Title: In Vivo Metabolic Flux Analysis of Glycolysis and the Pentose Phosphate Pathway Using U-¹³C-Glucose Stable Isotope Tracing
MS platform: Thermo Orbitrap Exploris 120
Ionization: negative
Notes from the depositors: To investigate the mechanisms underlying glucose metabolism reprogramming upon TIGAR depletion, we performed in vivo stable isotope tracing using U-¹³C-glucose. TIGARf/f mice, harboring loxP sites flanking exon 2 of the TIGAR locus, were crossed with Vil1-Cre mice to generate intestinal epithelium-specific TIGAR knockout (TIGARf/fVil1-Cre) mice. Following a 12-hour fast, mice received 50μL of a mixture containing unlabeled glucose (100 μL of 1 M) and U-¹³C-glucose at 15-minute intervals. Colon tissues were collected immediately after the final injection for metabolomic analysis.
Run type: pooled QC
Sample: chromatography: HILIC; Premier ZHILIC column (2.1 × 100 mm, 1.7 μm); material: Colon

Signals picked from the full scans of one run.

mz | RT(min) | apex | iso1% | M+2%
575.855 | 6.44 | 6.2e4 | - | -
620.871 | 6.44 | 6.0e4 | - | -
512.920 | 6.44 | 5.9e4 | - | -
394.900 | 6.44 | 5.3e4 | - | -
763.890 | 6.44 | 5.3e4 | - | -
484.985 | 6.44 | 5.1e4 | - | -
803.833 | 6.44 | 5.0e4 | 76 | -
687.996 | 6.44 | 5.0e4 | - | -
424.964 | 6.44 | 4.3e4 | - | -
442.975 | 6.44 | 4.0e4 | - | -
532.895 | 6.44 | 3.9e4 | - | -
966.928 | 6.44 | 3.7e4 | - | -
694.774 | 6.44 | 3.7e4 | 63 | -
404.398 | 6.44 | 3.7e4 | - | -
663.353 | 6.44 | 3.6e4 | - | -
522.939 | 6.44 | 3.6e4 | - | -
477.923 | 6.44 | 3.6e4 | - | -
752.877 | 6.44 | 3.5e4 | - | -
515.920 | 6.44 | 3.4e4 | - | -
1044.821 | 6.44 | 3.1e4 | - | -
655.819 | 6.45 | 9.8e4 | - | -
550.367 | 6.45 | 8.0e4 | - | -
505.432 | 6.45 | 6.3e4 | - | -
407.124 | 6.45 | 5.6e4 | - | -
567.839 | 6.45 | 4.3e4 | - | -
820.809 | 6.45 | 3.9e4 | 121 | -
619.846 | 6.45 | 3.9e4 | - | -
969.854 | 6.45 | 3.7e4 | - | -
657.367 | 6.45 | 3.2e4 | - | -
716.885 | 6.46 | 6.7e4 | 53 | -
699.410 | 6.46 | 6.3e4 | 90 | -
657.817 | 6.46 | 5.4e4 | - | -
716.386 | 6.46 | 4.5e4 | - | -
836.973 | 6.46 | 3.4e4 | - | -
893.890 | 6.46 | 1.8e5 | 39 | 13
428.967 | 6.46 | 9.4e4 | 36 | -
858.942 | 6.46 | 8.7e4 | 32 | -
915.868 | 6.46 | 6.9e4 | - | -
892.892 | 6.46 | 6.5e4 | - | -
457.427 | 6.46 | 6.2e4 | - | -
474.401 | 6.46 | 5.3e4 | - | -
949.807 | 6.46 | 4.9e4 | 93 | 50
489.888 | 6.46 | 4.1e4 | - | -
727.870 | 6.46 | 3.8e4 | 75 | -
452.929 | 6.47 | 3.0e5 | 18 | -
640.140 | 6.47 | 3.0e5 | 23 | 9
929.299 | 6.47 | 1.1e5 | 43 | 18
601.949 | 6.47 | 8.5e4 | - | -
446.441 | 6.47 | 8.5e4 | 45 | -
474.900 | 6.47 | 6.6e4 | 45 | -
602.948 | 6.47 | 5.5e4 | - | -
450.972 | 6.47 | 5.1e4 | - | -
536.070 | 6.47 | 4.3e4 | - | -
693.000 | 6.47 | 4.0e4 | - | -
445.942 | 6.47 | 3.0e4 | - | -
409.922 | 6.48 | 1.8e5 | - | -
408.924 | 6.48 | 1.5e5 | - | -
390.960 | 6.48 | 1.3e5 | - | -
600.950 | 6.48 | 1.1e5 | - | -
434.995 | 6.48 | 9.5e4 | 22 | -
763.933 | 6.48 | 8.9e4 | 54 | -
469.943 | 6.48 | 7.8e4 | 20 | -
728.997 | 6.48 | 7.3e4 | - | -
507.899 | 6.48 | 6.2e4 | 36 | -
744.971 | 6.48 | 5.3e4 | - | -
410.916 | 6.48 | 5.2e4 | - | -
762.935 | 6.48 | 5.2e4 | - | -
506.901 | 6.48 | 4.1e4 | - | -
657.867 | 6.48 | 3.7e4 | - | -
468.944 | 6.48 | 3.7e4 | - | -
491.927 | 6.49 | 4.0e4 | 23 | -
627.013 | 6.49 | 3.5e4 | - | -
658.868 | 6.49 | 3.4e4 | - | -
708.964 | 6.54 | 1.3e5 | 42 | 12
674.028 | 6.54 | 1.1e5 | 25 | -
707.966 | 6.54 | 8.0e4 | - | -
516.992 | 6.54 | 7.9e4 | - | -
690.002 | 6.54 | 6.1e4 | 23 | -
463.985 | 6.55 | 1.0e5 | 30 | -
615.874 | 6.55 | 6.9e4 | 37 | -
614.875 | 6.55 | 5.4e4 | - | -
666.921 | 6.55 | 3.9e4 | 59 | -
580.939 | 6.55 | 3.8e4 | - | -
835.046 | 6.55 | 6.7e4 | - | -
479.974 | 6.55 | 5.6e4 | - | -
596.912 | 6.55 | 5.2e4 | 29 | -
501.930 | 6.55 | 3.4e4 | - | -
689.963 | 6.55 | 3.0e4 | 69 | -
836.045 | 6.56 | 6.8e4 | 74 | 32
464.001 | 6.56 | 5.8e4 | - | -
611.458 | 6.56 | 3.4e4 | 119 | -
485.960 | 6.57 | 4.3e4 | - | -
594.488 | 6.57 | 4.2e4 | - | -
779.126 | 6.57 | 3.2e4 | - | -
784.002 | 6.58 | 2.6e5 | - | -
723.982 | 6.58 | 1.7e5 | 70 | 58
611.042 | 6.58 | 1.1e5 | 57 | -
583.499 | 6.58 | 1.1e5 | 64 | -
822.954 | 6.58 | 1.1e5 | 52 | 29
821.956 | 6.58 | 8.5e4 | - | -
